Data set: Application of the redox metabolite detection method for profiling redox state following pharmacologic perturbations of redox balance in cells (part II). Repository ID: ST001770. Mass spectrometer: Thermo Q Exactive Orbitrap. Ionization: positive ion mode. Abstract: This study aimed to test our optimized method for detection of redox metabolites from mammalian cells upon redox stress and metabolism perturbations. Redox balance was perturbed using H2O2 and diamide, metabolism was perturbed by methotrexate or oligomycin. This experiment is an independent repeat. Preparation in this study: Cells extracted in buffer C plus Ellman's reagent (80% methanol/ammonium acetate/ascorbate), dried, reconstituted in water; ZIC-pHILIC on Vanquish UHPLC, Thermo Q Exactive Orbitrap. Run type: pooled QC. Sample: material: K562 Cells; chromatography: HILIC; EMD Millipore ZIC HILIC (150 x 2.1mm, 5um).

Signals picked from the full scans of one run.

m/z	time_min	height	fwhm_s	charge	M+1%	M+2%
344.315	12.14	2.6e4	9	-	-	-
224.979	12.18	1.8e5	18	-	-	-
154.086	12.18	6.2e4	96	-	-	-
621.441	12.18	5.8e4	15	-	-	-
240.956	12.18	5.2e4	20	-	-	-
198.896	12.18	4.0e4	18	-	-	-
270.148	12.18	3.7e4	24	-	-	-
74.060	12.18	3.5e4	39	-	-	-
239.922	12.18	3.5e4	18	-	-	-
436.341	12.18	3.3e4	22	-	-	-
364.135	12.18	3.2e4	18	-	-	-
276.179	12.18	3.1e4	39	-	-	-
444.331	12.18	2.7e4	13	-	-	-
195.088	12.18	2.7e4	15	-	-	-
185.153	12.18	2.6e4	11	-	-	-
547.971	12.22	1.2e5	24	-	-	-
238.180	12.22	6.2e4	558	-	-	-
444.031	12.22	5.3e4	24	-	-	-
222.911	12.22	5.1e4	22	-	-	-
130.086	12.22	3.9e4	18	-	-	-
620.434	12.22	3.8e4	57	-	-	-
170.117	12.22	3.8e4	26	-	-	-
174.992	12.22	3.6e4	39	-	-	-
663.451	12.22	3.3e4	31	-	-	-
284.878	12.22	3.1e4	9	-	-	-
289.248	12.22	3.0e4	15	-	-	-
502.002	12.25	1.4e5	24	-	-	-
524.955	12.25	7.6e4	18	-	-	-
604.921	12.25	4.8e4	22	-	-	-
262.143	12.25	3.5e4	57	-	-	-
158.081	12.25	3.2e4	18	-	-	-
106.086	12.25	2.9e4	13	-	-	-
238.888	12.25	2.7e4	13	-	-	-
563.947	12.25	2.6e4	11	-	-	-
528.924	12.29	1.2e5	22	-	-	-
710.219	12.29	1.2e5	9	-	-	-
523.971	12.29	7.4e4	24	-	-	-
146.159	12.29	5.2e4	9	-	-	-
200.183	12.29	4.8e4	74	-	-	-
626.902	12.29	4.8e4	13	-	-	-
142.123	12.29	4.4e4	129	-	-	-
155.982	12.29	4.1e4	31	-	-	-
183.101	12.29	3.1e4	35	-	-	-
283.174	12.29	3.1e4	9	-	-	-
256.263	12.29	3.1e4	39	-	-	-
548.972	12.29	3.0e4	9	-	-	-
143.106	12.33	4.9e4	184	-	-	-
244.902	12.33	3.0e4	13	-	-	-
186.944	12.36	1.3e5	26	-	-	-
202.921	12.36	9.0e4	31	-	-	-
201.972	12.36	8.9e4	31	-	-	-
120.972	12.36	6.4e4	33	-	-	-
124.041	12.36	5.8e4	22	-	-	-
198.905	12.36	5.5e4	22	-	-	-
136.950	12.36	5.4e4	28	-	-	-
250.188	12.36	5.2e4	22	-	-	-
606.083	12.36	4.5e4	11	-	-	-
177.957	12.36	4.5e4	33	-	-	-
144.927	12.36	4.0e4	24	-	-	-
551.953	12.36	3.4e4	13	-	-	-
161.980	12.36	3.4e4	9	-	-	-
181.122	12.36	3.4e4	11	-	-	-
139.075	12.36	3.1e4	13	-	-	-
444.331	12.36	3.0e4	13	-	-	-
138.055	12.36	2.9e4	26	-	-	-
550.216	12.36	2.9e4	9	-	-	-
236.112	12.36	2.6e4	18	-	-	-
710.076	12.40	1.0e5	7	-	-	-
222.920	12.40	7.4e4	24	-	-	-
186.912	12.40	6.4e4	24	-	-	-
220.919	12.40	5.2e4	24	-	-	-
226.936	12.40	4.8e4	20	-	-	-
154.948	12.40	4.8e4	31	-	-	-
195.974	12.40	4.6e4	28	-	-	-
230.175	12.40	4.1e4	232	-	-	-
168.946	12.40	3.9e4	24	-	-	-
193.158	12.40	3.5e4	37	-	-	-
344.227	12.40	3.4e4	68	-	-	-
207.159	12.40	3.2e4	39	-	-	-
84.044	12.40	3.2e4	11	-	-	-
127.075	12.40	3.2e4	57	-	-	-
204.087	12.40	3.1e4	15	-	-	-
135.080	12.40	3.0e4	11	-	-	-
268.893	12.40	2.7e4	13	-	-	-
428.035	12.40	2.7e4	17	-	-	-
223.954	12.44	6.8e4	31	-	-	-
262.906	12.44	4.7e4	105	-	-	-
213.094	12.44	3.5e4	68	-	-	-
186.149	12.44	3.4e4	35	-	-	-
198.001	12.44	2.7e4	13	-	-	-
369.249	12.47	1.0e5	20	-	-	-
384.966	12.47	4.8e4	44	-	-	-
506.959	12.47	3.0e4	22	-	-	-
148.172	12.47	2.9e4	13	-	-	-
176.923	12.47	2.7e4	20	-	-	-
195.088	12.47	2.6e4	11	-	-	-
90.091	12.51	5.2e4	116	-	-	-
197.008	12.51	4.1e4	28	-	-	-
275.175	12.51	3.9e4	85	-	-	-
170.117	12.51	3.5e4	17	-	-	-
